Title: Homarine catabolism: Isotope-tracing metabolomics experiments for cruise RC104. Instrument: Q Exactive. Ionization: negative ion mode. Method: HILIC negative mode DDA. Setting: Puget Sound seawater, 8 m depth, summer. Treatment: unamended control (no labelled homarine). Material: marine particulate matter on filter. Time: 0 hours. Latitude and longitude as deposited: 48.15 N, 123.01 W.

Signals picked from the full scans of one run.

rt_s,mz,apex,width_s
570,252.7391,1.4e4,19
572,199.8597,6.8e4,19
572,211.9459,4.1e4,18
572,154.8744,2.5e4,27
572,76.9576,1.7e4,12
572,187.0967,1.7e4,40
573,164.8380,1.4e4,6
574,173.8280,2.3e4,37
574,201.8013,2.2e4,34
574,282.0840,1.9e4,13
574,144.0555,1.8e4,17
574,96.9623,1.6e4,8
576,138.8744,7.8e4,16
576,211.2791,3.8e4,16
576,156.8723,2.4e4,36
576,61.0364,2.3e4,32
576,138.8589,1.9e4,25
576,174.8276,1.8e4,9
576,222.7835,1.7e4,16
576,166.8329,1.5e4,8
576,227.2009,1.5e4,9
576,100.9447,1.4e4,34
577,136.8763,8.2e4,42
577,164.8383,4.4e4,10
577,136.8904,4.3e4,33
577,74.9605,4.2e4,42
577,140.8713,4.1e4,32
577,208.7887,2.1e4,15
578,220.7859,3.7e4,16
578,171.8296,2.7e4,20
578,116.8921,2.3e4,17
578,150.9174,1.3e4,11
578,123.6626,1.2e4,43
578,155.8645,1.2e4,11
579,96.9760,5.3e4,12
579,98.9726,3.6e4,10
579,216.7904,3.0e4,13
579,80.0104,1.8e4,22
579,212.0257,1.3e4,28
580,145.0508,6.8e4,4
580,162.8411,4.3e4,8
580,131.0350,3.1e4,13
580,114.8942,2.8e4,38
580,146.0964,1.2e4,20
581,61.1150,7.7e4,6
581,218.7881,5.1e4,20
581,178.8328,4.2e4,20
581,157.0509,2.9e4,17
581,206.7911,1.8e4,16
581,225.8119,1.4e4,13
581,96.0553,1.4e4,17
581,121.0394,1.2e4,8
581,119.9458,1.1e4,14
584,96.9207,4.6e4,12
584,101.0343,1.3e4,12
584,94.9916,1.1e4,5
584,116.9272,1.1e4,31
585,212.9473,1.6e4,32
585,180.8586,1.3e4,54
585,153.8673,1.3e4,17
588,312.9080,5.0e4,30
588,473.2822,1.3e4,24
589,164.8385,6.7e4,24
589,222.8142,2.4e4,29
589,115.0387,1.4e4,9
589,184.8932,1.2e4,20
590,136.8619,8.0e4,61
590,208.9339,6.9e4,53
590,96.9206,6.4e4,6
590,96.9759,4.9e4,5
590,168.8352,4.0e4,25
590,253.0924,2.1e4,16
591,171.8309,4.9e4,43
591,210.9309,2.8e4,32
591,314.9051,2.2e4,47
591,174.8279,2.1e4,17
591,153.8675,1.5e4,34
593,145.0508,6.8e4,14
593,138.8744,6.8e4,16
593,82.0285,3.9e4,26
593,258.9207,3.3e4,16
593,166.8341,2.6e4,16
593,159.0663,2.4e4,17
593,121.0395,1.9e4,19
593,172.8311,1.4e4,17
593,150.8855,1.2e4,21
594,246.0567,8.1e4,69
594,96.9759,5.5e4,5
594,244.0821,4.4e4,39
594,330.9185,4.2e4,33
594,132.0654,2.1e4,11
594,212.1321,2.0e4,32
594,291.0665,1.8e4,13
594,118.9504,1.8e4,37
594,130.9950,1.4e4,48
594,169.0972,1.2e4,16
594,206.1623,1.2e4,15
594,240.7890,1.1e4,12
595,289.0693,4.7e4,17
595,141.0657,2.7e4,16
595,190.8761,2.3e4,22
595,111.0186,2.0e4,37
595,228.8055,1.5e4,30
596,96.9207,7.1e4,9
596,232.9240,1.9e4,13
596,185.9487,1.6e4,22
596,61.0089,1.2e4,21
598,116.0026,4.0e4,12
598,61.0256,2.6e4,13
598,96.9530,1.9e4,12
598,332.9156,1.8e4,42
598,311.9118,1.7e4,17
599,96.9757,4.7e4,9
599,211.2789,2.8e4,13
599,61.0364,2.3e4,21
599,313.9080,1.8e4,27
599,215.0320,1.5e4,12
599,276.9312,1.4e4,17
599,329.9222,1.2e4,15
600,68.0128,4.3e4,15
600,99.0186,3.1e4,14
600,138.0661,2.4e4,17
600,113.0343,1.5e4,13
600,180.0657,1.5e4,32
601,252.9412,3.5e4,28
601,107.0431,3.3e4,20
601,166.8343,2.1e4,19
601,187.8825,1.6e4,17
602,96.9207,8.3e4,6
602,98.9726,7.1e4,21
602,145.0508,6.7e4,8
602,190.8441,1.5e4,25
602,169.9163,1.5e4,46
604,157.0509,2.8e4,15
604,159.0659,2.2e4,15
604,129.0544,1.2e4,38
605,328.1682,1.5e4,25
605,144.0555,1.4e4,12
605,97.9727,1.4e4,23
606,96.9758,4.2e4,6
606,96.7221,1.4e4,23
606,161.8414,1.3e4,14
607,96.9527,2.2e4,15
608,121.0030,1.4e4,16
610,212.9392,8.2e4,15
610,117.9997,4.6e4,34
610,144.9688,3.2e4,18
610,128.9979,2.5e4,54
611,140.9747,6.1e4,27
611,154.9928,5.9e4,14
611,198.9536,5.3e4,51
611,116.0026,4.9e4,14
611,96.9620,3.7e4,18
611,195.9753,2.7e4,25
611,96.9862,2.4e4,12
611,196.0641,2.3e4,45
611,156.9899,1.8e4,18
611,249.0546,1.8e4,39
611,152.8826,1.7e4,51
611,160.8428,1.5e4,26
611,197.9723,1.4e4,29
611,100.0390,1.1e4,9
611,234.9305,1.1e4,17
611,183.9507,1.1e4,19
612,123.9480,3.6e4,27
612,112.9979,2.2e4,38
612,97.0186,1.7e4,15
614,142.9717,6.2e4,30
614,61.0018,2.0e4,62
614,99.0184,1.8e4,14
614,286.9117,1.7e4,56
614,84.0190,1.4e4,13
614,96.9104,1.2e4,12
614,115.0387,1.2e4,25
614,61.0031,1.1e4,7
615,214.9364,5.2e4,21
615,108.9006,5.0e4,56
615,132.9530,1.7e4,53
615,166.8353,1.7e4,16
615,216.9336,1.7e4,9
616,159.0765,2.4e4,14
616,97.0189,1.6e4,10
616,172.9568,1.4e4,12
616,91.9653,1.3e4,12
618,89.9683,7.0e4,29
618,108.9185,2.4e4,34
618,193.9782,2.2e4,23
618,228.0694,1.8e4,25
618,251.9448,1.3e4,5
618,164.9355,1.1e4,6
619,164.8384,6.2e4,26
619,116.0026,5.0e4,8
619,161.9017,2.8e4,48
619,150.8855,1.9e4,30
619,115.9196,1.5e4,57
619,174.8275,1.5e4,21
619,464.9858,1.3e4,14
620,201.8012,2.8e4,9
620,135.8935,1.7e4,45
620,204.8246,1.5e4,9
